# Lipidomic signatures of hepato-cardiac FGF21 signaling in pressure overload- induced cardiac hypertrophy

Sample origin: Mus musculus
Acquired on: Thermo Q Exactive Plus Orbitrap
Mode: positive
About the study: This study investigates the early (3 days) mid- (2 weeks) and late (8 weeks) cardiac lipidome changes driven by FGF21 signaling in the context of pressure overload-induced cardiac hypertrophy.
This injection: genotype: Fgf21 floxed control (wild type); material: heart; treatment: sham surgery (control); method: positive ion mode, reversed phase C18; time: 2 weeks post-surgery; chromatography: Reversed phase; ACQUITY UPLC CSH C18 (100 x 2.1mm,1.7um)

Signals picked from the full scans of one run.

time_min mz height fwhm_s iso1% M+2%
10.02 352.2323 8.0e4 22 - -
10.02 448.2901 7.9e4 27 - -
10.03 364.2322 1.1e5 23 - -
10.03 348.2374 1.0e5 36 - -
10.03 460.2685 9.7e4 24 - -
10.03 814.5358 9.1e4 14 - -
10.03 366.2480 8.2e4 19 - -
10.04 842.6038 4.1e5 13 53 -
10.04 812.6587 1.6e5 10 63 -
10.04 478.0070 1.4e5 11 - -
10.04 346.2217 1.1e5 20 - -
10.04 815.6363 9.9e4 6 - -
10.04 582.5929 9.2e4 20 - -
10.04 392.2636 7.7e4 20 - -
10.06 167.1541 7.9e5 30 - -
10.06 169.1697 6.2e5 269 - -
10.06 716.5081 3.3e5 11 82 -
10.06 828.5510 1.7e5 11 54 -
10.06 1432.0066 8.9e4 11 91 -
10.06 176.1279 8.7e4 20 - -
10.07 772.5862 7.8e5 14 52 -
10.07 404.2636 1.0e5 36 - -
10.07 596.6090 9.8e4 36 39 -
10.09 884.6131 3.3e5 10 50 -
10.10 728.5598 3.1e5 14 50 -
10.10 804.5906 2.2e5 16 58 -
10.10 920.6848 2.0e5 9 60 -
10.10 195.1224 1.7e5 24 - -
10.12 171.1853 7.8e5 38 - -
10.12 766.5752 2.6e5 25 - -
10.12 802.6442 1.3e5 12 53 -
10.12 858.5780 1.2e5 13 - -
10.12 432.2949 7.9e4 27 - -
10.12 788.5174 7.6e4 6 - -
10.15 863.6159 1.0e6 14 27 -
10.15 766.5364 8.4e5 9 47 -
10.15 858.5975 7.7e5 9 44 -
10.15 714.5435 6.8e5 13 47 15
10.15 846.6366 5.1e5 17 53 -
10.15 874.5715 8.7e4 9 - -
10.18 831.6583 3.0e5 12 66 -
10.18 880.6523 1.3e5 16 - -
10.21 1488.0974 1.9e6 10 91 43
10.21 775.5894 1.7e6 12 - -
10.21 894.6691 5.4e5 22 61 25
10.21 606.6706 1.5e5 15 - -
10.21 764.5600 9.2e4 17 - -
10.21 589.5667 8.5e4 37 - -
10.21 327.2523 7.6e4 22 - -
10.24 184.0731 1.9e6 10 8 -
10.24 603.5345 1.3e6 12 39 9
10.24 797.6521 7.6e5 14 49 13
10.24 888.6470 3.5e5 14 48 -
10.24 845.6723 3.0e5 11 59 -
10.24 606.9219 9.6e4 19 - -
10.24 894.6463 9.0e4 12 - -
10.26 758.5359 2.7e5 8 42 -
10.26 603.5085 1.8e5 7 - -
10.26 372.2221 1.4e5 7 - -
10.26 891.6943 1.4e5 10 - -
10.26 1464.1333 1.0e5 11 141 -
10.26 629.1175 9.6e4 15 110 -
10.26 284.3307 8.8e4 45 - -
10.26 227.2002 7.9e4 23 - -
10.26 638.5722 7.9e4 26 - -
10.28 385.2729 3.5e5 13 32 -
10.28 1497.1445 2.7e5 9 40 -
10.28 985.6697 1.8e5 18 - -
10.28 710.5723 1.7e5 10 38 -
10.28 195.1225 1.6e5 25 - -
10.28 775.8461 1.4e5 9 - -
10.28 493.3382 1.2e5 14 - -
10.28 208.1330 1.2e5 270 - -
10.28 201.4358 8.4e4 9 - -
10.28 190.0750 7.8e4 6 - -
10.28 943.1709 7.7e4 9 - -
10.31 635.5398 1.7e6 11 45 12
10.31 526.2924 1.2e6 11 31 8
10.31 508.2818 1.2e6 11 27 -
10.31 392.2919 4.2e5 10 24 -
10.31 194.2635 2.5e5 9 - -
10.31 493.5890 1.9e5 7 - -
10.31 877.6571 1.7e5 13 63 -
10.31 657.4499 1.7e5 20 - -
10.31 767.5777 1.6e5 21 - -
10.31 764.5232 1.3e5 9 58 -
10.31 872.6740 1.2e5 22 - -
10.31 194.2611 1.0e5 10 - -
10.31 849.6477 8.3e4 10 - -
10.31 870.6476 7.9e4 13 - -
10.33 863.6621 1.8e6 13 57 17
10.33 870.6688 5.5e5 23 - -
10.33 790.5744 4.8e5 24 58 -
10.33 758.5445 2.8e5 8 - -
10.33 814.5148 2.3e5 13 47 -
10.33 800.5472 2.1e5 26 - -
10.33 777.2680 1.2e5 10 - -
10.33 198.5687 1.2e5 9 - -
10.33 580.4936 8.3e4 7 - -
10.35 798.5405 1.6e6 30 - -
10.35 877.6786 1.1e6 13 56 17
10.35 552.5348 9.9e5 10 45 8
10.35 534.5243 6.1e5 10 42 -
10.35 829.6784 5.0e5 11 57 -
10.35 1496.1398 3.3e5 11 - -
10.35 658.1184 1.8e5 10 - -
10.35 764.6174 1.8e5 11 - -
10.35 833.4772 9.4e4 17 - -
10.36 986.1712 1.6e5 13 - -
10.36 222.1122 1.1e5 163 - -
10.36 639.6404 9.0e4 8 - -
10.38 823.6401 3.2e5 14 - -
10.38 871.6714 2.8e5 21 - -
10.38 759.5493 1.1e5 10 - -
10.40 657.7841 1.9e5 20 - -
10.40 540.5349 1.4e5 10 39 -
10.40 327.0077 9.7e4 220 - -
10.40 493.8400 8.5e4 7 - -
10.40 845.6555 8.2e4 22 - -
10.42 224.1278 1.3e6 165 - -
10.42 770.6073 1.2e6 16 41 10
10.42 799.5440 7.9e5 30 - -
10.42 957.6744 1.5e5 11 75 -
10.42 772.5874 1.5e5 14 - -
10.42 685.5608 1.3e5 12 - -
10.42 171.1378 8.0e4 39 - -
10.45 1087.7377 5.1e5 11 73 29
10.45 194.1174 4.5e5 234 - -
10.45 665.5507 2.0e5 11 57 -
10.45 1188.8592 8.7e4 9 - -
10.47 893.6741 2.1e5 12 - -
10.47 1109.7202 1.3e5 10 69 -
10.47 1174.8427 1.2e5 8 93 -
10.47 778.6435 1.1e5 10 57 -
10.47 1145.7910 9.9e4 7 - -
10.49 828.5508 6.6e5 11 51 -
10.49 742.5739 2.2e5 29 - -
10.49 584.5611 1.5e5 11 43 -
10.49 907.6897 1.2e5 11 66 -
10.49 833.5879 9.8e4 25 - -
10.51 892.6534 1.1e5 16 41 -
10.52 1237.8151 2.4e5 10 63 25
10.54 882.6689 2.9e5 13 54 -
10.54 804.6596 1.3e5 31 - -
10.54 868.6534 8.7e4 20 - -
10.56 743.5770 9.1e4 42 - -
10.56 842.6045 8.6e4 18 58 -
10.59 846.5977 4.9e5 13 51 -
10.59 856.5822 1.5e5 40 50 -
10.59 641.5144 1.4e5 9 52 -
10.59 820.5236 1.0e5 26 59 -
10.61 663.4963 1.4e6 9 43 10
10.61 686.5723 1.3e6 10 44 9
10.61 700.5878 6.2e5 10 48 10
10.61 679.4701 3.9e5 9 - -
10.61 313.2732 3.2e5 12 19 -
10.61 742.6354 2.5e5 9 56 -
10.61 685.5508 1.9e5 9 50 -
10.61 728.6194 1.1e5 9 58 -
10.61 714.6038 9.9e4 9 47 -
10.62 768.5889 3.5e5 23 48 -
10.62 494.8113 9.1e4 52 - -
10.65 171.1854 8.4e5 244 - -
10.65 706.5387 1.0e5 12 47 -
10.68 676.5282 5.7e5 12 38 -
10.68 768.6355 1.9e5 13 45 -
10.70 741.5555 3.7e5 9 34 26
10.70 872.6139 1.7e5 14 51 -
10.70 371.2803 1.6e5 10 55 -
10.70 851.6188 1.3e5 11 - -
10.70 473.2645 9.5e4 43 - -
10.71 660.5574 4.2e5 9 44 -
10.71 688.5897 8.2e4 7 - -
10.72 665.5131 9.8e4 7 - -
10.75 531.8533 1.3e5 50 - -
10.76 225.2089 1.1e5 24 - -
10.76 362.2166 1.1e5 84 - -
10.76 211.1934 8.7e4 22 - -
10.80 754.5758 5.1e5 13 46 13
10.80 822.5390 7.6e4 8 - -
10.82 560.5402 1.3e5 10 40 -
10.82 865.6788 1.1e5 11 64 -
10.82 828.5902 9.2e4 12 - -
10.83 800.5575 6.4e5 11 46 -
10.83 578.5509 2.8e5 9 38 -
10.83 884.6136 1.5e5 19 - -
10.83 705.4860 1.2e5 13 58 -
10.85 162.0759 2.1e5 200 - -
10.85 804.5526 7.9e4 14 - -
10.87 712.5878 4.6e5 11 47 12
10.87 689.5120 3.4e5 13 49 -
10.87 726.6036 2.6e5 12 55 -
10.87 711.5676 1.6e5 11 44 -
10.87 195.1226 1.6e5 8 - -
10.87 768.6514 9.4e4 10 47 -
10.88 684.5571 1.9e6 11 45 6
10.88 804.5915 1.5e5 15 66 -
10.88 339.2889 1.2e5 18 - -
10.90 895.6904 1.8e5 13 - -
10.90 832.5267 1.3e5 13 56 -
